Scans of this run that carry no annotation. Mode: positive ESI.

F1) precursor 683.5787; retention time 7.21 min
m/z | intensité
103.079 | 8
128.082 | 7
143.108 | 7
157.100 | 9
166.094 | 10
200.145 | 7
213.040 | 7
221.139 | 9
222.145 | 10
279.150 | 7
287.166 | 7
312.318 | 9
337.115 | 8
353.267 | 100
354.271 | 20
355.281 | 10
356.275 | 7
358.274 | 10
383.157 | 9
444.124 | 9
473.366 | 8
515.418 | 7
639.441 | 7
641.428 | 13
641.496 | 8
662.471 | 11
666.518 | 8
681.439 | 11

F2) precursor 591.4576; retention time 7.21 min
m/z | intensité
107.048 | 5
393.358 | 5
411.362 | 100
412.367 | 20
413.372 | 4
429.374 | 10

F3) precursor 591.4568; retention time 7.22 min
m/z | intensité
121.099 | 5
411.362 | 100
412.366 | 29
413.367 | 6
429.371 | 11
430.378 | 6

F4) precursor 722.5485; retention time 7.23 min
m/z | intensité
133.105 | 16
157.081 | 16
161.002 | 18
162.111 | 18
179.081 | 19
221.130 | 15
222.901 | 17
242.164 | 15
283.262 | 19
285.275 | 17
298.876 | 19
307.715 | 19
312.188 | 16
329.212 | 17
349.285 | 23
400.081 | 16
432.238 | 16
435.294 | 17
448.197 | 18
523.434 | 17
614.321 | 19
643.063 | 17
689.593 | 25
702.522 | 47
715.769 | 19
718.561 | 56
719.560 | 100
720.554 | 31

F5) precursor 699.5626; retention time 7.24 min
m/z | intensité
125.134 | 15
131.070 | 17
133.084 | 100
136.081 | 12
161.119 | 13
177.112 | 67
189.167 | 12
191.108 | 22
221.138 | 36
227.136 | 12
229.142 | 13
233.117 | 13
241.253 | 20
265.165 | 60
267.177 | 13
283.182 | 23
283.263 | 12
285.280 | 58
286.280 | 21
309.188 | 30
329.305 | 61
351.212 | 14
353.211 | 16
435.402 | 14
503.307 | 38
655.497 | 19
690.445 | 16
692.463 | 13

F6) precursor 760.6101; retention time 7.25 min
m/z | intensité
107.050 | 50
119.097 | 57
124.082 | 52
133.084 | 100
141.115 | 57
185.128 | 43
196.018 | 48
199.131 | 61
223.210 | 46
260.130 | 46
265.169 | 46
285.281 | 67
311.240 | 46
311.295 | 52
325.203 | 46
329.314 | 50
370.292 | 46
419.316 | 46
449.263 | 74
462.378 | 46
471.225 | 43
473.244 | 43
524.430 | 48
655.474 | 59
743.550 | 65
744.548 | 48
754.013 | 46
758.395 | 50

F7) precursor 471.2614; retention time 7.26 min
m/z | intensité
95.083 | 54
107.073 | 54
131.083 | 66
133.101 | 69
142.942 | 57
172.118 | 63
184.993 | 74
191.175 | 100
195.122 | 94
210.099 | 57
233.147 | 57
246.225 | 57
269.228 | 54
277.018 | 54
339.043 | 54
371.302 | 57
389.303 | 69
391.294 | 43
392.374 | 46
409.190 | 74
409.304 | 74
411.327 | 94
425.318 | 57
448.749 | 54
451.355 | 60
453.343 | 54
456.978 | 60
467.248 | 54

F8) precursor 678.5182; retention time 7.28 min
m/z | intensité
91.052 | 40
119.082 | 42
133.081 | 42
158.104 | 46
161.095 | 52
227.238 | 44
244.046 | 46
255.145 | 44
262.238 | 38
283.258 | 54
284.167 | 42
285.262 | 40
310.133 | 38
310.308 | 38
337.105 | 62
338.094 | 38
356.921 | 44
365.134 | 82
365.202 | 42
369.286 | 38
416.694 | 40
457.343 | 40
483.245 | 42
567.831 | 46
665.951 | 42
674.538 | 46
676.862 | 46
676.945 | 100

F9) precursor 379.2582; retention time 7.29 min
m/z | intensité
105.033 | 6
203.073 | 6
204.080 | 11
232.076 | 29
233.080 | 5
250.086 | 100
251.089 | 17
252.091 | 4

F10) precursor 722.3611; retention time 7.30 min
m/z | intensité
102.068 | 23
105.034 | 80
106.041 | 18
111.042 | 20
123.043 | 18
129.055 | 19
135.087 | 19
177.089 | 71
178.094 | 33
199.176 | 19
201.111 | 20
205.086 | 20
210.078 | 22
232.071 | 18
237.135 | 18
250.090 | 28
345.127 | 49
347.693 | 21
365.134 | 100
365.308 | 23
366.141 | 20
377.198 | 21
379.204 | 32
381.207 | 19
411.265 | 20
642.443 | 23
690.998 | 22
719.748 | 19

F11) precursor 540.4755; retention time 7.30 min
m/z | intensité
128.149 | 4
131.087 | 4
133.085 | 24
177.111 | 6
178.115 | 7
221.135 | 9
283.267 | 4
285.280 | 9
286.281 | 4
309.191 | 5
327.200 | 43
329.303 | 10
330.312 | 5
413.347 | 7
457.355 | 9
472.752 | 5
479.399 | 7
498.485 | 4
514.507 | 4
523.420 | 100
524.426 | 44
525.426 | 9

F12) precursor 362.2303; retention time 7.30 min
m/z | intensité
105.033 | 20
151.100 | 6
163.075 | 36
165.077 | 5
176.061 | 9
177.071 | 5
178.076 | 6
182.097 | 4
203.072 | 33
204.079 | 26
232.076 | 75
233.079 | 16
250.086 | 100
251.089 | 20
252.098 | 6

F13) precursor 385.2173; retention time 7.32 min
m/z | intensité
120.067 | 66
134.102 | 29
151.135 | 26
179.068 | 37
204.088 | 23
248.833 | 28
270.106 | 22
272.069 | 100
273.073 | 47
325.303 | 26
346.866 | 24
367.291 | 23
383.280 | 92

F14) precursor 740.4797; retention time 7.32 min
m/z | intensité
105.032 | 5
129.032 | 5
171.140 | 8
203.075 | 5
204.081 | 15
207.012 | 5
228.204 | 6
232.076 | 57
233.079 | 16
250.086 | 100
251.088 | 32
281.173 | 5
311.292 | 7
316.192 | 5
362.211 | 33
363.212 | 6
377.297 | 6
379.238 | 15
379.282 | 10
380.243 | 7
380.259 | 6
380.273 | 7
384.194 | 52
385.196 | 5
461.285 | 5
737.281 | 5
737.485 | 6
738.283 | 5

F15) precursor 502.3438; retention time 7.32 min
m/z | intensité
112.085 | 16
115.963 | 11
123.085 | 10
134.995 | 10
141.113 | 100
142.114 | 16
232.092 | 12
276.168 | 9
283.260 | 11
295.185 | 9
313.268 | 11
333.207 | 12
358.286 | 11
369.317 | 9
372.100 | 9
404.252 | 10
412.217 | 10
420.172 | 9
433.173 | 12
439.341 | 7
442.269 | 10
451.184 | 10
482.406 | 18
483.352 | 7
499.226 | 9
499.368 | 9
500.380 | 15

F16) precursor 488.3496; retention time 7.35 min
m/z | intensité
118.960 | 4
131.001 | 4
133.088 | 4
134.953 | 4
169.103 | 5
175.020 | 4
195.124 | 15
196.129 | 4
197.231 | 7
205.941 | 4
258.072 | 5
261.134 | 4
282.124 | 5
283.254 | 7
287.209 | 4
311.251 | 4
345.272 | 4
391.342 | 100
392.344 | 31
393.349 | 11
397.307 | 4
406.159 | 5
407.139 | 5
408.370 | 10
409.377 | 4
450.388 | 4
468.366 | 4
468.396 | 4

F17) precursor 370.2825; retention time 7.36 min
m/z | intensité
147.117 | 21
189.112 | 18
211.240 | 27
256.812 | 20
273.282 | 49
290.310 | 17
291.304 | 21
299.271 | 20
308.193 | 20
309.941 | 19
310.309 | 100
324.336 | 18

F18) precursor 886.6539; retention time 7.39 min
m/z | intensité
96.053 | 6
133.088 | 6
143.103 | 7
201.034 | 6
228.141 | 7
283.261 | 100
284.264 | 18
285.268 | 6
311.299 | 6
335.195 | 7
337.145 | 6
371.306 | 6
431.275 | 6
439.293 | 6
515.254 | 6
557.353 | 7
559.288 | 7
700.446 | 5
721.445 | 7
802.986 | 6
808.003 | 7
810.984 | 6
835.635 | 4
869.563 | 7
870.571 | 8
871.575 | 7
884.504 | 6

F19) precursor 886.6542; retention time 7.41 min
m/z | intensité
107.083 | 7
133.082 | 9
174.109 | 8
175.097 | 7
210.012 | 8
281.240 | 8
283.262 | 100
284.265 | 11
285.266 | 7
305.174 | 10
335.246 | 8
457.322 | 6
458.253 | 8
466.221 | 8
496.338 | 8
499.350 | 7
635.314 | 6
715.444 | 7
828.470 | 7
869.579 | 16
870.568 | 9
872.561 | 8
882.532 | 8
883.524 | 7

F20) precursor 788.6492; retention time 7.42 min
m/z | intensité
115.109 | 62
131.090 | 38
133.087 | 49
173.153 | 92
191.166 | 47
207.081 | 36
231.194 | 75
261.221 | 40
287.142 | 36
311.294 | 74
368.188 | 30
378.195 | 42
412.750 | 40
457.329 | 36
458.334 | 32
465.358 | 42
475.350 | 42
481.266 | 42
524.381 | 32
553.232 | 40
559.312 | 36
590.296 | 36
766.960 | 40
771.588 | 100
777.474 | 42
779.002 | 36
786.490 | 47
787.002 | 36

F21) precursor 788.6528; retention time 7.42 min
m/z | intensité
115.112 | 62
133.083 | 42
173.152 | 28
175.130 | 44
177.110 | 52
191.166 | 28
193.125 | 34
231.195 | 100
232.204 | 30
233.175 | 35
239.160 | 29
263.082 | 27
265.179 | 27
289.238 | 59
311.295 | 91
329.238 | 29
458.321 | 54
483.367 | 28
638.056 | 30
663.731 | 28
694.347 | 35
769.043 | 33
771.585 | 58
772.606 | 42
784.458 | 28
786.007 | 41
786.500 | 29
786.609 | 48

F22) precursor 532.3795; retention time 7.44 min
m/z | intensité
111.120 | 7
112.091 | 7
134.092 | 8
141.115 | 16
142.119 | 6
177.116 | 13
227.053 | 7
239.149 | 16
265.251 | 7
273.160 | 6
276.073 | 8
309.279 | 12
310.283 | 12
311.174 | 7
313.279 | 6
314.850 | 7
356.193 | 8
413.332 | 7
435.367 | 100
436.370 | 37
437.377 | 17
452.394 | 39
453.394 | 33
499.364 | 8
500.302 | 7
503.304 | 7
529.348 | 9
530.342 | 11

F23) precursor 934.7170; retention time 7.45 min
m/z | intensité
95.083 | 10
171.035 | 9
191.146 | 9
225.118 | 9
251.096 | 9
283.060 | 9
283.263 | 100
283.314 | 9
284.268 | 13
293.214 | 9
441.233 | 11
453.226 | 9
491.278 | 7
560.279 | 14
561.291 | 7
596.287 | 9
605.415 | 10
644.905 | 9
698.992 | 9
818.441 | 10
917.624 | 11
931.642 | 9

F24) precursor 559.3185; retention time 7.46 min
m/z | intensité
121.040 | 38
123.116 | 39
142.938 | 84
155.178 | 36
159.116 | 39
169.202 | 34
173.134 | 34
193.034 | 34
266.258 | 38
267.164 | 34
283.177 | 34
287.132 | 34
298.130 | 41
301.166 | 43
309.277 | 30
311.251 | 36
311.291 | 32
315.275 | 27
455.326 | 55
466.204 | 34
479.393 | 57
480.437 | 100
498.498 | 34
535.392 | 39
548.853 | 38
551.292 | 43
555.810 | 39
557.333 | 30

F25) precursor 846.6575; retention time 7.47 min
m/z | intensité
115.075 | 6
154.997 | 6
172.988 | 5
184.075 | 12
201.114 | 5
247.086 | 5
283.263 | 100
284.266 | 41
285.269 | 5
313.285 | 5
339.933 | 5
361.242 | 6
375.305 | 5
376.292 | 5
403.331 | 6
414.987 | 5
415.340 | 5
505.344 | 6
530.311 | 5
559.290 | 8
563.953 | 7
768.520 | 6
808.001 | 10
829.596 | 6
830.601 | 5
837.969 | 6
843.577 | 7
844.615 | 6

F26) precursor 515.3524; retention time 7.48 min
m/z | intensité
105.032 | 6
133.086 | 13
135.101 | 4
141.164 | 4
151.099 | 5
177.090 | 11
177.107 | 7
178.116 | 9
239.148 | 34
239.194 | 5
285.281 | 6
303.274 | 5
309.277 | 6
327.300 | 4
381.210 | 4
435.368 | 100
436.372 | 26
437.379 | 9
448.416 | 4
481.355 | 5
513.354 | 5
515.357 | 18

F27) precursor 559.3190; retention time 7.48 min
m/z | intensité
108.092 | 17
133.087 | 31
142.938 | 46
177.118 | 20
211.117 | 25
214.167 | 19
215.088 | 17
252.118 | 16
270.832 | 16
271.169 | 16
309.280 | 100
310.279 | 33
330.314 | 16
347.048 | 18
353.321 | 18
355.252 | 20
364.759 | 19
391.278 | 16
406.754 | 18
455.329 | 23
459.208 | 17
479.395 | 22
480.427 | 32
498.489 | 18
541.443 | 22
549.911 | 18
557.438 | 23
557.757 | 23

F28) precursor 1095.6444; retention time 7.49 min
m/z | intensité
439.335 | 6
457.353 | 5
458.356 | 5
479.325 | 10
559.289 | 100
560.291 | 32
561.290 | 10

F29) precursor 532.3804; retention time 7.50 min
m/z | intensité
133.087 | 11
141.113 | 5
221.138 | 5
239.151 | 8
255.149 | 5
285.282 | 5
309.280 | 21
310.292 | 6
435.369 | 100
436.373 | 19
437.371 | 4
452.393 | 55
453.395 | 7
454.405 | 4
457.353 | 6
529.329 | 7
530.333 | 5

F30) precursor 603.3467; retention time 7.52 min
m/z | intensité
142.935 | 21
149.092 | 22
155.180 | 21
177.113 | 49
219.201 | 22
221.068 | 24
239.088 | 50
249.150 | 22
267.158 | 22
287.143 | 34
305.268 | 24
309.129 | 26
331.138 | 24
359.669 | 22
385.695 | 23
437.936 | 22
441.320 | 68
451.212 | 25
467.248 | 23
483.367 | 100
485.364 | 25
499.362 | 31
515.252 | 32
521.365 | 25
524.451 | 82
525.457 | 41
548.392 | 22
601.382 | 27

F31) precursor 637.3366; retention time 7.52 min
m/z | intensité
97.103 | 18
105.075 | 21
141.115 | 18
147.118 | 44
163.018 | 37
169.000 | 18
221.039 | 26
227.049 | 34
239.045 | 26
251.037 | 19
283.266 | 18
293.249 | 17
307.011 | 23
311.290 | 27
337.024 | 100
338.029 | 33
338.176 | 19
393.091 | 23
458.905 | 17
471.344 | 17
487.322 | 18
494.728 | 18
501.373 | 26
509.258 | 18
581.171 | 18
581.243 | 66
582.248 | 32
635.458 | 26

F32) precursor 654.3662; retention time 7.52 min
m/z | intensité
111.047 | 7
117.070 | 6
147.117 | 6
148.119 | 11
163.024 | 6
187.010 | 6
215.161 | 6
227.039 | 6
227.200 | 6
239.047 | 7
256.175 | 7
260.987 | 7
267.171 | 6
311.307 | 7
337.020 | 25
337.099 | 18
338.031 | 7
338.104 | 7
393.087 | 19
394.096 | 7
402.292 | 6
470.121 | 9
581.244 | 7
637.304 | 100
638.310 | 37
639.313 | 10
640.304 | 8
651.333 | 9

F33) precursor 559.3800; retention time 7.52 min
m/z | intensité
107.071 | 9
111.114 | 8
133.087 | 25
141.113 | 8
149.094 | 11
177.110 | 18
188.100 | 9
191.105 | 9
197.225 | 9
221.141 | 20
224.073 | 8
267.187 | 8
283.173 | 41
284.176 | 11
285.278 | 19
298.148 | 13
301.162 | 9
329.307 | 17
344.247 | 11
391.329 | 12
395.320 | 9
399.358 | 11
407.252 | 8
411.310 | 9
435.362 | 17
479.392 | 100
480.399 | 42
497.400 | 15

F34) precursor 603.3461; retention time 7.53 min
m/z | intensité
93.066 | 18
142.120 | 21
142.940 | 62
149.019 | 22
149.135 | 18
178.122 | 18
185.079 | 34
194.091 | 18
195.061 | 20
196.068 | 18
210.127 | 19
219.174 | 21
239.086 | 29
283.113 | 27
313.289 | 18
331.140 | 29
344.213 | 19
442.320 | 40
483.366 | 100
484.369 | 21
484.977 | 19
499.375 | 24
500.366 | 21
523.421 | 29
524.447 | 50
525.456 | 18
560.347 | 18
601.369 | 19

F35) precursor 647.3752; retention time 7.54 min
m/z | intensité
133.094 | 10
151.032 | 16
167.108 | 11
180.107 | 11
195.054 | 15
239.088 | 28
261.109 | 11
283.107 | 12
286.213 | 18
287.154 | 15
295.240 | 11
300.194 | 11
303.236 | 11
324.730 | 12
338.126 | 13
345.241 | 11
347.260 | 12
365.244 | 11
381.207 | 12
448.664 | 13
527.389 | 100
528.395 | 67
529.398 | 15
543.393 | 15
544.390 | 14
600.923 | 15
643.875 | 11
645.407 | 14

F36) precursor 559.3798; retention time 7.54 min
m/z | intensité
117.094 | 8
133.085 | 23
135.099 | 8
177.110 | 8
183.089 | 9
190.173 | 10
197.225 | 8
221.134 | 13
222.121 | 13
223.115 | 10
224.078 | 9
241.255 | 8
247.099 | 8
247.146 | 8
261.138 | 9
265.140 | 8
267.196 | 8
283.175 | 36
285.188 | 8
285.276 | 23
315.234 | 9
329.316 | 9
479.193 | 9
479.393 | 100
480.400 | 33
498.205 | 9
541.439 | 9
543.365 | 13

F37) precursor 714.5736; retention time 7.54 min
m/z | intensité
116.081 | 7
131.108 | 7
134.089 | 11
177.091 | 10
177.112 | 10
221.136 | 14
265.164 | 11
269.718 | 7
283.262 | 100
284.266 | 19
309.206 | 7
311.294 | 9
313.312 | 10
321.734 | 8
331.710 | 7
333.196 | 8
397.248 | 15
589.428 | 7
682.501 | 7
697.504 | 12
698.508 | 7
702.994 | 15
703.502 | 10
703.990 | 9
704.479 | 7
711.499 | 26
712.007 | 24
712.498 | 10

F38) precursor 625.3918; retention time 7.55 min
m/z | intensité
293.172 | 6
501.379 | 12
540.443 | 5
545.402 | 100
546.406 | 41
547.409 | 13
623.365 | 5

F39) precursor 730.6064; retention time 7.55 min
m/z | intensité
133.083 | 20
211.204 | 12
221.135 | 16
233.173 | 12
286.862 | 13
299.290 | 18
309.187 | 13
313.315 | 13
337.106 | 19
363.784 | 14
370.234 | 13
397.207 | 13
445.283 | 14
503.310 | 12
507.378 | 17
608.397 | 12
615.456 | 15
633.458 | 77
634.454 | 41
635.461 | 14
647.338 | 46
681.940 | 15
695.474 | 15
713.541 | 100
714.543 | 29
715.519 | 13
725.001 | 30
725.498 | 23

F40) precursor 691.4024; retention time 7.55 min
m/z | intensité
142.936 | 30
151.031 | 18
177.112 | 80
196.065 | 21
239.088 | 27
243.149 | 37
247.161 | 16
254.149 | 20
283.106 | 21
287.147 | 16
309.129 | 48
361.730 | 18
385.811 | 24
411.301 | 24
508.446 | 16
527.406 | 18
567.371 | 18
571.418 | 100
572.416 | 56
573.401 | 21
579.421 | 16
591.436 | 20
611.402 | 16
657.364 | 16
680.979 | 28
681.483 | 43
681.966 | 34
689.494 | 66

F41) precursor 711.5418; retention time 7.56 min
m/z | intensité
102.068 | 23
133.085 | 84
175.154 | 16
177.115 | 23
205.097 | 17
227.129 | 18
243.115 | 16
259.178 | 17
283.263 | 100
284.174 | 16
284.263 | 41
312.315 | 16
365.137 | 20
366.139 | 59
589.431 | 21
628.498 | 20
629.510 | 19
633.460 | 40
634.458 | 19
679.465 | 17
701.390 | 23
702.994 | 19
703.496 | 36
704.004 | 22
709.346 | 27
709.410 | 18
709.446 | 17
709.507 | 18

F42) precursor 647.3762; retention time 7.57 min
m/z | intensité
101.062 | 13
142.940 | 15
151.034 | 17
177.109 | 27
193.043 | 13
195.060 | 22
221.076 | 19
221.135 | 16
237.067 | 20
238.091 | 11
239.086 | 32
243.122 | 26
265.104 | 44
286.282 | 11
287.144 | 30
309.130 | 33
337.104 | 12
347.265 | 14
355.158 | 11
483.368 | 16
527.391 | 100
528.391 | 49
529.396 | 16
543.396 | 13
567.387 | 22
567.444 | 41
568.450 | 19
643.497 | 12

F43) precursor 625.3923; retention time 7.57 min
m/z | intensité
283.264 | 22
524.428 | 5
525.425 | 5
540.446 | 5
545.401 | 100
546.404 | 41
547.411 | 9
609.450 | 5

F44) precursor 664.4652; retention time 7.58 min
m/z | intensité
133.085 | 4
177.115 | 4
221.137 | 5
322.248 | 4
567.448 | 26
568.445 | 9
569.450 | 4
584.473 | 100
585.475 | 43
586.478 | 9
589.428 | 29
612.905 | 5
614.903 | 6
658.970 | 5
659.462 | 8
661.494 | 7
662.287 | 5

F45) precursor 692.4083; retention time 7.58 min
m/z | intensité
133.087 | 11
142.940 | 7
177.110 | 9
195.061 | 6
239.089 | 14
243.119 | 7
263.240 | 7
265.103 | 16
283.113 | 7
287.143 | 6
309.125 | 9
391.283 | 11
449.781 | 6
527.396 | 6
571.418 | 100
572.421 | 50
573.422 | 10
588.411 | 7
611.424 | 6
611.473 | 7
680.977 | 8
681.478 | 10
681.990 | 7
683.460 | 6
683.953 | 17
689.491 | 23
689.994 | 36
690.504 | 9

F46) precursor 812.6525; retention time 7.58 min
m/z | intensité
108.092 | 38
121.103 | 30
134.105 | 32
137.131 | 38
161.131 | 30
223.094 | 38
261.221 | 30
280.157 | 41
295.237 | 30
307.178 | 37
311.290 | 49
319.256 | 33
327.210 | 38
335.985 | 32
425.359 | 37
455.271 | 30
530.270 | 30
587.431 | 38
599.442 | 35
633.319 | 32
670.926 | 32
701.385 | 33
716.547 | 100
717.552 | 76
721.506 | 32
723.984 | 38
796.592 | 49
804.187 | 38

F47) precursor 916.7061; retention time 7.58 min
m/z | intensité
229.918 | 17
247.934 | 42
250.910 | 30
256.967 | 12
309.277 | 56
310.285 | 17
319.932 | 20
321.932 | 34
339.937 | 17
340.926 | 11
388.989 | 11
431.949 | 20
433.944 | 26
451.953 | 15
453.953 | 23
454.928 | 13
543.962 | 16
545.958 | 18
563.964 | 12
565.966 | 52
655.970 | 15
657.981 | 29
677.974 | 100
779.423 | 13
780.399 | 11
789.992 | 91
808.014 | 13
899.620 | 16

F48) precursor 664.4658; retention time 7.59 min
m/z | intensité
124.084 | 4
133.087 | 11
166.089 | 4
177.110 | 13
188.102 | 4
195.120 | 7
221.140 | 5
342.791 | 4
357.342 | 9
516.349 | 4
546.824 | 4
567.445 | 26
568.447 | 12
569.453 | 5
584.472 | 100
585.479 | 62
586.478 | 16
587.486 | 6
589.427 | 41
614.405 | 5
658.968 | 18
659.466 | 20
664.469 | 6

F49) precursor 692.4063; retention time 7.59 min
m/z | intensité
131.069 | 6
133.086 | 6
142.937 | 17
151.035 | 7
161.116 | 6
195.059 | 10
199.097 | 6
221.076 | 6
237.069 | 6
239.086 | 15
243.118 | 12
265.101 | 8
309.127 | 8
309.192 | 7
327.148 | 8
527.386 | 12
528.398 | 6
567.389 | 7
571.416 | 100
572.419 | 39
573.425 | 13
588.420 | 6
589.422 | 6
611.407 | 12
611.469 | 13
612.481 | 6
689.487 | 10
689.989 | 8

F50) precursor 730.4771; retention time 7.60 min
m/z | intensité
615.444 | 8
633.455 | 100
634.459 | 37
635.463 | 7

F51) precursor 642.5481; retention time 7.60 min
m/z | intensité
102.070 | 9
133.085 | 25
177.114 | 10
221.136 | 15
243.151 | 15
257.236 | 8
263.243 | 9
274.183 | 9
299.291 | 15
309.191 | 9
310.189 | 18
313.316 | 10
318.199 | 9
343.319 | 9
358.340 | 12
363.786 | 13
377.218 | 9
397.247 | 11
415.248 | 16
503.326 | 10
561.381 | 9
567.452 | 14
592.385 | 11
625.488 | 100
626.491 | 48
627.499 | 12
636.955 | 41
637.457 | 15

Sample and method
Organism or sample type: Homo sapiens
Acquired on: maXis
Run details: material: skin swab
Title: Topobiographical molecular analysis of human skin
